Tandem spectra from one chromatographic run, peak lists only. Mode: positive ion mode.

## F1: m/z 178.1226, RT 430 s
++++ [>50%]: 178.1226
+++ [15-50%]: 119.0492
++ [4-15%]: 91.0543
+ [<4%]: 88.0216

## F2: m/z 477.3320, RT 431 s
++++ [>50%]: 459.3217, 477.3327
+++ [15-50%]: 423.3007, 441.3113
++ [4-15%]: 411.3005, 429.3115
+ [<4%]: 98.0962, 107.0853, 365.2444, 389.2805

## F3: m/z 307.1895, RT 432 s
++++ [>50%]: 151.0754
+++ [15-50%]: 189.1273, 207.1380, 289.1793, 307.1895
++ [4-15%]: 109.0648, 123.0804, 145.1014, 233.1168, 271.1689

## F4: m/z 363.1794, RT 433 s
++++ [>50%]: 363.1781
+++ [15-50%]: 299.1636, 317.1739, 327.1584, 345.1691
++ [4-15%]: 119.0854, 145.1011, 257.1528, 271.1691, 281.1523

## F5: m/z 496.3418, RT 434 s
++++ [>50%]: 496.3428
+++ [15-50%]: 107.0491, 478.3320
++ [4-15%]: 79.0544, 81.0335, 93.0701, 107.0855, 121.0650, 133.1010, 145.1013

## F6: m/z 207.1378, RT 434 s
++++ [>50%]: 147.1169, 151.0755, 165.1273, 189.1278, 207.1384
+++ [15-50%]: 107.0855, 109.1013, 119.0856, 149.0962, 161.1325

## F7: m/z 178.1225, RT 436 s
++++ [>50%]: 178.1226
+++ [15-50%]: 119.0492
++ [4-15%]: 91.0542
+ [<4%]: 88.0217

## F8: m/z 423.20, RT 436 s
++++ [>50%]: 95.0853, 107.0854, 183.1169, 299.1638, 341.1748, 345.1695, 359.1868, 387.2179, 405.1896
+++ [15-50%]: 327.1593

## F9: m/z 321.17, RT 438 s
++++ [>50%]: 321.1677
+++ [15-50%]: 107.0856, 257.1533, 275.1644, 285.1480, 303.1584
++ [4-15%]: 119.0859, 121.1010, 243.1380, 303.1943

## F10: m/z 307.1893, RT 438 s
++++ [>50%]: 261.1848, 289.1793, 307.1884
+++ [15-50%]: 109.0650, 119.0856, 133.1011, 159.1170, 243.1743, 271.1683, 289.1430

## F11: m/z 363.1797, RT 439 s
++++ [>50%]: 363.1777
+++ [15-50%]: 299.1635, 317.1745, 345.1695
++ [4-15%]: 149.0231, 271.1693, 285.1478, 303.1581, 327.1586, 345.2056

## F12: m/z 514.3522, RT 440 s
++++ [>50%]: 496.3419, 514.3538
+++ [15-50%]: 81.0336, 95.0491
++ [4-15%]: 93.0698, 105.0700, 107.0492, 107.0856, 121.0647, 147.0805

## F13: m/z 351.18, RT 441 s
++++ [>50%]: 351.1773
+++ [15-50%]: 107.0858, 113.0961, 171.1165, 273.1479, 287.1635, 305.1736, 315.1585, 333.1687, 333.2055

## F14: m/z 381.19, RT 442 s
++++ [>50%]: 363.1813, 381.1864
+++ [15-50%]: 119.0856, 145.1012, 159.1166, 171.1169, 257.1540, 285.1480, 317.1741, 345.1697

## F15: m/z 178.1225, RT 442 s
++++ [>50%]: 178.1226
+++ [15-50%]: 119.0492
++ [4-15%]: 91.0542
+ [<4%]: 88.0218

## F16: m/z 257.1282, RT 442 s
++++ [>50%]: 229.1335, 242.1050, 257.1285
+++ [15-50%]: 212.1072, 228.0892, 229.0979
++ [4-15%]: 184.1118, 200.0941, 240.1020, 241.0971

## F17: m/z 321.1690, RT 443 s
++++ [>50%]: 321.1676
+++ [15-50%]: 257.1533, 275.1637, 303.1582
++ [4-15%]: 95.0855, 107.0856, 243.1378, 261.1472, 285.1482, 303.1951

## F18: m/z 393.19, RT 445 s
++++ [>50%]: 393.1874
+++ [15-50%]: 107.0856, 329.1741, 375.1785
++ [4-15%]: 95.0855, 119.0856, 311.1626, 315.1588, 357.1685, 357.2054

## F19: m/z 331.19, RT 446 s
++++ [>50%]: 331.1886
+++ [15-50%]: 313.1789
++ [4-15%]: 81.0700, 107.0854, 157.1013, 159.1169, 183.1166, 267.1734, 285.1846, 313.1423

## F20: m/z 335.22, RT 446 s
++++ [>50%]: 335.2202
+++ [15-50%]: 95.0856, 107.0853, 119.0852, 171.1170, 271.1684, 299.1635, 317.1371, 317.1742, 317.2113

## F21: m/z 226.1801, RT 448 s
++++ [>50%]: 180.1746, 226.1802
+++ [15-50%]: 81.0700, 83.0856, 163.1481, 208.1695
++ [4-15%]: 95.0855, 97.1011, 107.0855, 121.1012

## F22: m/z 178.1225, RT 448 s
++++ [>50%]: 178.1226
+++ [15-50%]: 119.0491
++ [4-15%]: 91.0542
+ [<4%]: 88.0215

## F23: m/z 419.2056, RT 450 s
++++ [>50%]: 419.2035
++ [4-15%]: 81.0699, 93.0699, 131.0852, 149.0234, 157.1012, 355.1888, 383.1829, 387.1801, 401.1940

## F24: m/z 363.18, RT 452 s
++++ [>50%]: 363.1774
+++ [15-50%]: 149.0232, 299.1632, 345.1687
++ [4-15%]: 107.0855, 157.1014, 159.1170, 271.1684, 317.1738, 327.1578

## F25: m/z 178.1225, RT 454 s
++++ [>50%]: 178.1227
+++ [15-50%]: 119.0492
++ [4-15%]: 91.0543
+ [<4%]: 88.0217

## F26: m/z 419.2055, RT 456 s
++++ [>50%]: 233.1535, 419.2024
+++ [15-50%]: 131.0856, 173.1324, 401.1944
++ [4-15%]: 105.0699, 133.1011, 145.1012, 187.1480, 215.1428

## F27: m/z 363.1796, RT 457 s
++++ [>50%]: 363.1776
+++ [15-50%]: 299.1641, 317.1740, 327.1581, 345.1687
++ [4-15%]: 107.0854, 119.0857, 149.0235, 253.1582, 271.1689

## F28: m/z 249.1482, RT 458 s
++++ [>50%]: 95.0491
+++ [15-50%]: 249.1484
++ [4-15%]: 107.0854, 111.0801, 119.0854, 153.0913, 189.1275, 203.1432, 207.1381, 231.1376

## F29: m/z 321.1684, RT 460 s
++++ [>50%]: 321.1676
+++ [15-50%]: 121.1011, 133.1005, 179.1069, 243.1376, 257.1534, 275.1637, 285.1483, 303.1581
++ [4-15%]: 95.0853

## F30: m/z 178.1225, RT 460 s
++++ [>50%]: 178.1226
+++ [15-50%]: 119.0491
++ [4-15%]: 91.0542
+ [<4%]: 88.0217

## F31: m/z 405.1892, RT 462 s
++++ [>50%]: 405.1866
++ [4-15%]: 95.0855, 109.0644, 119.0855, 295.1682, 313.1796, 341.1740, 369.1677, 387.1773, 387.2160

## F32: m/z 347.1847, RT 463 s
++++ [>50%]: 347.1836
+++ [15-50%]: 329.1744
++ [4-15%]: 107.0855, 121.1014, 185.1328, 241.1585, 269.1532, 283.1684, 301.1793, 311.1641

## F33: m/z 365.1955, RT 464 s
++++ [>50%]: 277.1793, 347.1850, 365.1936
+++ [15-50%]: 219.1375, 231.1740, 259.1691, 273.1844, 283.1684, 301.1792, 329.1748

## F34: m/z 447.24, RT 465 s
++++ [>50%]: 93.0700, 95.0855, 109.1014, 111.0804, 119.0853, 123.0803, 133.1006, 145.1016, 151.0756, 159.1168

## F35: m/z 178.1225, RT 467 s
++++ [>50%]: 178.1225
+++ [15-50%]: 119.0491
++ [4-15%]: 91.0542
+ [<4%]: 88.0217

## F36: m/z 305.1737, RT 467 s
++++ [>50%]: 305.1719
+++ [15-50%]: 287.1633
++ [4-15%]: 85.0649, 137.0963, 159.1169, 185.1325, 241.1579, 245.1532, 259.1694, 269.1537

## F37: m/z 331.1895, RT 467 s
++++ [>50%]: 331.1892
+++ [15-50%]: 119.0859, 285.1850, 313.1793
++ [4-15%]: 81.0703, 95.0857, 105.0704, 107.0856, 159.1171, 271.1681

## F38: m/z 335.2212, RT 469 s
++++ [>50%]: 243.1378, 299.2001, 305.2105, 317.2112, 335.2208
+++ [15-50%]: 95.0854, 159.1171, 173.1324, 205.1228, 317.1740

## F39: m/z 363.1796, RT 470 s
++++ [>50%]: 363.1774
+++ [15-50%]: 299.1631, 345.1691
++ [4-15%]: 119.0852, 135.0804, 149.0235, 173.1329, 303.1579, 317.1744, 345.2070

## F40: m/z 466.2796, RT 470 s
++++ [>50%]: 448.2696, 466.2805
++ [4-15%]: 84.0423, 102.0526, 124.0731, 142.0835, 222.1484, 234.1491
+ [<4%]: 102.0601, 119.0829

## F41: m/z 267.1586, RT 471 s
++++ [>50%]: 207.1381, 235.1327, 267.1576
+++ [15-50%]: 119.0855, 135.0804, 189.1275, 193.1222, 217.1229, 222.1852, 249.1480

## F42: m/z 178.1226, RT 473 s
++++ [>50%]: 178.1226
+++ [15-50%]: 119.0492
++ [4-15%]: 91.0543
+ [<4%]: 88.0216

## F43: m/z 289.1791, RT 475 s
++++ [>50%]: 151.0754
+++ [15-50%]: 90.9766, 95.0491, 109.0648, 109.1013, 289.1794
++ [4-15%]: 133.1012, 145.1013, 175.0751, 187.1482

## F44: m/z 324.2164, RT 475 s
++++ [>50%]: 109.1012, 151.0754
+++ [15-50%]: 109.0648, 289.1792
++ [4-15%]: 137.0962, 231.1377, 233.1173
+ [<4%]: 95.0488, 155.1069, 203.1433

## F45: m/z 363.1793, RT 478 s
++++ [>50%]: 363.1772
+++ [15-50%]: 345.1690
++ [4-15%]: 81.0700, 105.0700, 119.0855, 121.1015, 149.0233, 299.1633, 317.1743, 345.2067

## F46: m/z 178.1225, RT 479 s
++++ [>50%]: 178.1227
+++ [15-50%]: 119.0492
++ [4-15%]: 91.0543
+ [<4%]: 88.0217, 94.0654

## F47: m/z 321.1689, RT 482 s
++++ [>50%]: 321.1678
+++ [15-50%]: 107.0854, 109.1011, 121.1010, 133.1012, 215.1433, 257.1530, 275.1638, 285.1843, 303.1581

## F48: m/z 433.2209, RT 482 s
++++ [>50%]: 433.2185
+++ [15-50%]: 109.1010, 125.0961, 189.1118, 227.1276, 415.2127
++ [4-15%]: 107.0857, 119.0853, 133.1015, 171.1168

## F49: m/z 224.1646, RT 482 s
++++ [>50%]: 206.1541, 224.1646
+++ [15-50%]: 164.1071
++ [4-15%]: 93.0702, 95.0858, 121.0646, 155.9747, 163.0996, 165.0547, 178.1227

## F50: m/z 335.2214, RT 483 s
++++ [>50%]: 299.1999, 317.2111, 335.2209
+++ [15-50%]: 95.0857, 119.0854, 133.1010, 173.1326, 219.1379, 305.2102, 317.1742

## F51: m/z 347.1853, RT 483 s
++++ [>50%]: 347.1839
+++ [15-50%]: 291.1217, 329.1742
++ [4-15%]: 119.0853, 145.1013, 157.1013, 205.1228, 269.1535, 283.1689, 301.1800

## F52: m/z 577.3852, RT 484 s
++++ [>50%]: 559.3752, 577.3820
+++ [15-50%]: 198.1494, 541.3600
++ [4-15%]: 529.3633
+ [<4%]: 174.9064, 190.2125, 349.6942

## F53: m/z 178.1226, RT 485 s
++++ [>50%]: 178.1227
+++ [15-50%]: 119.0492
++ [4-15%]: 91.0543
+ [<4%]: 88.0216

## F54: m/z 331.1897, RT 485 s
++++ [>50%]: 331.1891
+++ [15-50%]: 203.1066, 313.1803
++ [4-15%]: 107.0856, 119.0856, 171.1167, 183.1173, 239.1787, 267.1736, 285.1848

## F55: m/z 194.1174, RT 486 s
++++ [>50%]: 135.0441, 194.1176
++ [4-15%]: 107.0492

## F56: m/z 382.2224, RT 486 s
++++ [>50%]: 347.1856, 365.1962
+++ [15-50%]: 273.1847, 291.1947, 301.1789, 319.1899
++ [4-15%]: 147.1168, 195.1377, 217.1228, 283.1691

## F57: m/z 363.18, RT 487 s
++++ [>50%]: 363.1774
+++ [15-50%]: 149.0236, 271.1689, 299.1640, 317.1747, 331.1525, 345.1692, 345.2064
++ [4-15%]: 147.1169, 273.1850

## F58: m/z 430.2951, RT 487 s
++++ [>50%]: 96.0808, 112.0758, 430.2959
+++ [15-50%]: 109.0649
++ [4-15%]: 81.0338, 93.0700, 95.0491, 107.0855, 121.0649, 126.0915

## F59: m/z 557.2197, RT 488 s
++++ [>50%]: 557.2164
+++ [15-50%]: 195.0625, 281.0990, 299.1103, 367.1371, 385.1477
++ [4-15%]: 213.0726, 453.1685, 471.1805
+ [<4%]: 91.9258

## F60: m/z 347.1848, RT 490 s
++++ [>50%]: 347.1833
+++ [15-50%]: 301.1794, 329.1739
++ [4-15%]: 93.0698, 95.0855, 107.0855, 109.1013, 157.1017, 283.1689, 329.2093

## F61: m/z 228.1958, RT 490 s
++++ [>50%]: 95.0856, 109.1012, 175.1482
+++ [15-50%]: 81.0701, 83.0857, 97.1013, 119.0857, 133.1014, 193.1587, 228.1974

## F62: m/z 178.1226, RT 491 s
++++ [>50%]: 178.1226
+++ [15-50%]: 119.0492
++ [4-15%]: 91.0542
+ [<4%]: 88.0217

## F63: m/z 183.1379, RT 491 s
++++ [>50%]: 93.0700, 125.0962
+++ [15-50%]: 95.0854, 109.1012, 113.9637, 123.0804, 123.1166, 133.1014, 137.0962, 151.1118

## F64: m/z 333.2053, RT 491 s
++++ [>50%]: 333.2045
+++ [15-50%]: 93.0699, 109.1012, 273.1849, 287.1995, 297.1840, 315.1577, 315.1954
++ [4-15%]: 119.0855, 171.1171

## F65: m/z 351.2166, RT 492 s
++++ [>50%]: 315.1955, 351.2151
+++ [15-50%]: 95.0855, 119.0855, 195.1378, 255.1746, 269.1896, 287.2003, 333.1688, 333.2062

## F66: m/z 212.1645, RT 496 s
++++ [>50%]: 180.1384, 212.1646
+++ [15-50%]: 88.9527, 124.0758, 195.1382
++ [4-15%]: 110.0601, 135.1165, 147.9895, 184.1700
+ [<4%]: 129.9788

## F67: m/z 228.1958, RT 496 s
++++ [>50%]: 95.0856, 109.1013, 175.1482
+++ [15-50%]: 81.0701, 83.0857, 97.1013, 119.0856, 133.1010, 193.1587
++ [4-15%]: 228.1969

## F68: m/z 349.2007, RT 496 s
++++ [>50%]: 349.1992
+++ [15-50%]: 145.1013, 285.1848, 331.1904
++ [4-15%]: 107.0855, 119.0860, 121.1010, 271.1688, 303.1937, 313.1786

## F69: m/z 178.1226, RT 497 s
++++ [>50%]: 178.1227
+++ [15-50%]: 119.0492
++ [4-15%]: 91.0543

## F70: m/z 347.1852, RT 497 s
++++ [>50%]: 347.1837
+++ [15-50%]: 283.1688, 329.1744
++ [4-15%]: 95.0855, 107.0857, 119.0860, 121.1015, 133.1015, 157.1011, 315.1566

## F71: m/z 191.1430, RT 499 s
++++ [>50%]: 133.1013
+++ [15-50%]: 131.0856, 173.1327, 191.1433
++ [4-15%]: 105.0701, 139.9825, 145.1012, 149.1322, 167.9771
+ [<4%]: 91.0544

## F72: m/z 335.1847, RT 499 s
++++ [>50%]: 335.1828
+++ [15-50%]: 107.0854, 109.1012, 145.1016, 173.1324, 271.1689, 289.1796, 299.2003, 317.1743, 317.2110

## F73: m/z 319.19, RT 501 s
++++ [>50%]: 319.1883
+++ [15-50%]: 95.0855, 119.0856, 157.1017, 159.1160, 185.1326, 245.1535, 273.1845, 301.1454, 301.1794

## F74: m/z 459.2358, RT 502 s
++++ [>50%]: 339.1939
+++ [15-50%]: 399.2155, 459.2365
++ [4-15%]: 157.1015
+ [<4%]: 93.0702, 107.0855, 123.1168, 147.1167, 161.0961, 161.1328

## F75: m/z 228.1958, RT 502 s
++++ [>50%]: 95.0856, 109.1013, 175.1483
+++ [15-50%]: 81.0701, 83.0858, 97.1012, 119.0857, 133.1013, 193.1589, 228.1959

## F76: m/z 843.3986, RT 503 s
++++ [>50%]: 843.3983
+++ [15-50%]: 331.1004, 463.1448
++ [4-15%]: 711.3524
+ [<4%]: 185.0419, 212.8900, 241.2045, 287.2346, 487.5367, 549.3076

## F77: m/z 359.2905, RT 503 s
++++ [>50%]: 115.0867
++ [4-15%]: 116.0705, 323.2690, 341.2806, 359.2864
+ [<4%]: 197.1332, 215.1433, 239.1435, 305.2590, 342.2645

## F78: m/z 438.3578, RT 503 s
++++ [>50%]: 420.3471
+++ [15-50%]: 402.3369
++ [4-15%]: 81.0700, 384.3270, 403.2142, 438.3569
+ [<4%]: 119.0856, 211.1104, 294.2422, 385.2402

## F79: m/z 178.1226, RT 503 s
++++ [>50%]: 178.1227
+++ [15-50%]: 119.0492
++ [4-15%]: 91.0543
+ [<4%]: 88.0216

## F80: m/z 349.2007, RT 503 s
++++ [>50%]: 349.1991
+++ [15-50%]: 107.0857, 185.1328, 285.1848, 303.1953, 313.1789, 331.1899
++ [4-15%]: 119.0855, 121.1011, 159.1168

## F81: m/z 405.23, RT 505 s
++++ [>50%]: 405.2276
++ [4-15%]: 81.0699, 123.0805, 277.1766, 387.2159
+ [<4%]: 83.0854, 105.0700, 145.1012, 157.1014, 161.1331

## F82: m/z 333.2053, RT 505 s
++++ [>50%]: 333.2034
+++ [15-50%]: 95.0856, 107.0854, 315.1957
++ [4-15%]: 93.0699, 121.1012, 185.1325, 241.1583, 269.1893, 315.1582

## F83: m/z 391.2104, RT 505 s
++++ [>50%]: 149.0235
+++ [15-50%]: 391.2084
++ [4-15%]: 167.0341
+ [<4%]: 95.0857, 119.0856, 121.1015, 373.1992, 373.2390

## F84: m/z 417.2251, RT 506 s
++++ [>50%]: 417.2307
++ [4-15%]: 93.0701, 97.1005, 107.0856, 109.1016, 121.1018, 133.1016, 247.1325, 311.2034, 325.2141

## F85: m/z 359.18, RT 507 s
++++ [>50%]: 359.1823
++ [4-15%]: 81.0702, 95.0856, 105.0702, 121.1014, 157.1014, 171.1169, 219.0974, 341.1747, 341.2122

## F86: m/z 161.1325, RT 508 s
++++ [>50%]: 119.0856, 161.1327
+++ [15-50%]: 91.0544, 105.0700, 133.1013
++ [4-15%]: 79.0543, 81.0701, 93.0700, 95.0854
+ [<4%]: 107.0859

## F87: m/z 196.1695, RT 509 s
++++ [>50%]: 81.0701, 95.0856, 161.1326
+++ [15-50%]: 105.0699, 119.0855, 133.1012, 135.1168, 137.1325, 179.1431, 196.1695

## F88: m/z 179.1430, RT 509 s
++++ [>50%]: 161.1326, 179.1430
+++ [15-50%]: 81.0701, 93.0700, 95.0856, 119.0856, 133.1012, 135.1168
++ [4-15%]: 105.0699, 121.1013

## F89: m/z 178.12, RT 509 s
++++ [>50%]: 178.1227
+++ [15-50%]: 119.0492
++ [4-15%]: 91.0543
+ [<4%]: 88.0217

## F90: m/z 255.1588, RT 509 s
++++ [>50%]: 195.1380
++ [4-15%]: 95.0856, 109.1013, 137.0961, 139.0755, 149.1327, 151.1483, 167.1431, 191.1431, 255.1588

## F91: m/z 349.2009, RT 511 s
++++ [>50%]: 349.1990
+++ [15-50%]: 119.0855, 159.1171, 285.1850, 331.1898
++ [4-15%]: 109.0649, 145.1010, 157.1011, 171.1165, 303.1931

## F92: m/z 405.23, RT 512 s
++++ [>50%]: 405.2279
++ [4-15%]: 95.0853, 105.0697, 109.1011, 111.0804, 121.1008, 262.2520, 350.0405, 373.2011, 387.2177

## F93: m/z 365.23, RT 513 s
++++ [>50%]: 126.0526, 262.2140, 307.2715
+++ [15-50%]: 240.2323, 365.2306
+ [<4%]: 81.0702, 95.0857, 119.0854

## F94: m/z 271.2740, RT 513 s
++++ [>50%]: 240.2323
+++ [15-50%]: 271.2740
++ [4-15%]: 95.0856, 254.2479
+ [<4%]: 109.1013

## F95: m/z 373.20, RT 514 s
++++ [>50%]: 373.1992
++ [4-15%]: 157.1014, 355.1903, 355.2276
+ [<4%]: 81.0701, 105.0703, 107.0859, 109.1006, 337.2165, 341.1747

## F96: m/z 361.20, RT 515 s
++++ [>50%]: 361.1989
++ [4-15%]: 107.0856, 109.1015, 133.1007, 209.1326, 325.1801, 325.2161, 343.1898
+ [<4%]: 197.1311, 203.8378

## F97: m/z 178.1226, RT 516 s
++++ [>50%]: 178.1226
+++ [15-50%]: 119.0491
++ [4-15%]: 91.0542, 122.0600
+ [<4%]: 88.0217

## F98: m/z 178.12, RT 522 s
++++ [>50%]: 178.1228
+++ [15-50%]: 119.0493
++ [4-15%]: 91.0543
+ [<4%]: 88.0217

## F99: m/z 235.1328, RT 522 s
++++ [>50%]: 175.1118, 235.1330
+++ [15-50%]: 119.0855, 133.1013, 170.9575, 179.1066, 189.1275
++ [4-15%]: 152.9471, 161.0961, 175.1482

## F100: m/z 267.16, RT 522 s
++++ [>50%]: 235.1330
+++ [15-50%]: 99.0442, 175.1118
++ [4-15%]: 119.0855, 131.0702, 137.0963, 147.1171, 189.1279, 193.1230, 267.1584

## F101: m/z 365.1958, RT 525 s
++++ [>50%]: 365.1917
+++ [15-50%]: 93.0700, 95.0855, 283.1680, 329.1747, 333.1689, 347.1849
++ [4-15%]: 137.0603, 301.1798, 315.1953

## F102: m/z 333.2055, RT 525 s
++++ [>50%]: 333.2041
+++ [15-50%]: 315.1946
++ [4-15%]: 81.0701, 95.0857, 145.1014, 157.1014, 185.1321, 231.1387, 287.1990, 297.1823

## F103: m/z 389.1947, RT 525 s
++++ [>50%]: 389.1924
++ [4-15%]: 95.0857, 133.1008, 371.1829
+ [<4%]: 81.0700, 105.0702, 119.0856, 143.0864, 145.1020, 157.1011

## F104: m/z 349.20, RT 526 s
++++ [>50%]: 349.1991
+++ [15-50%]: 285.1845, 331.1896
++ [4-15%]: 93.0701, 107.0858, 119.0860, 161.0964, 271.1675, 313.1796, 331.2243

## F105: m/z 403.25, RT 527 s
++++ [>50%]: 403.2491
++ [4-15%]: 95.0857, 133.1017, 151.0757, 153.1928, 164.1941, 177.0916, 343.2253, 353.1732, 385.1994

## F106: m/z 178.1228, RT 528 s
++++ [>50%]: 178.1227
+++ [15-50%]: 119.0492
++ [4-15%]: 91.0543
+ [<4%]: 88.0217

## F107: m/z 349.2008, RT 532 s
++++ [>50%]: 349.1993
+++ [15-50%]: 159.1175, 285.1846, 313.1795, 331.1915
++ [4-15%]: 95.0857, 109.1016, 145.1011, 173.0959, 331.1540

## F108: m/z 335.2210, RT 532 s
++++ [>50%]: 335.2212
+++ [15-50%]: 81.0702, 109.1012, 119.0856, 121.1015, 133.1013, 257.1542, 261.1473, 317.2115
++ [4-15%]: 289.1814

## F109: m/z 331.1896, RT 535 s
++++ [>50%]: 331.1884
+++ [15-50%]: 313.1789
++ [4-15%]: 95.0858, 133.1015, 171.1165, 201.1278, 257.1534, 267.1736, 271.1704, 285.1847

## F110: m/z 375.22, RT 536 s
++++ [>50%]: 375.2145
+ [<4%]: 93.0703, 95.0857, 107.0856, 109.0648, 133.1015, 145.1013, 161.1329, 185.1317, 357.2055

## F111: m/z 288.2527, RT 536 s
++++ [>50%]: 118.1227, 288.2529
+++ [15-50%]: 83.0857, 100.1121, 106.0864, 270.2425
++ [4-15%]: 116.0706, 144.1020, 165.1136
+ [<4%]: 88.0758

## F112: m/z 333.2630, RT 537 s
++++ [>50%]: 81.0701, 279.2315
+++ [15-50%]: 95.0856, 109.1013, 113.0960, 121.1012, 123.1168, 127.1118, 133.1011, 135.1168

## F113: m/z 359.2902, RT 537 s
++++ [>50%]: 226.2169
++ [4-15%]: 359.2878

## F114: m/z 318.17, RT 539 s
++++ [>50%]: 169.1047
+++ [15-50%]: 215.1105
++ [4-15%]: 93.0695, 125.0598, 127.0576, 135.1168, 157.1053, 212.2368, 272.1682, 318.1745

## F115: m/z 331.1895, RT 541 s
++++ [>50%]: 331.1882
+++ [15-50%]: 111.0805
++ [4-15%]: 107.0853, 109.1016, 133.1020, 135.0807, 187.1125, 285.1846, 295.1694, 313.1803

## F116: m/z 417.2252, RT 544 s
++++ [>50%]: 417.2234
++ [4-15%]: 90.9765, 95.0855, 335.2393, 399.2155

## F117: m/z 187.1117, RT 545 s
++++ [>50%]: 105.0336
+++ [15-50%]: 88.0217, 187.1117
++ [4-15%]: 84.9598, 91.0542, 109.0649, 119.9754, 159.1171, 163.9405, 169.1015

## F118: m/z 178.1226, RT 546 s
++++ [>50%]: 178.1227
+++ [15-50%]: 119.0492
++ [4-15%]: 91.0543
+ [<4%]: 88.0216

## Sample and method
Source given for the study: environmental samples
MS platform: Q Exactive
Run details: material: coral reef seawater dissolved organic matter; setting: coral reef; extract: PPL solid phase extraction
Study: Coral Reef DOM - HRAMP
Keywords: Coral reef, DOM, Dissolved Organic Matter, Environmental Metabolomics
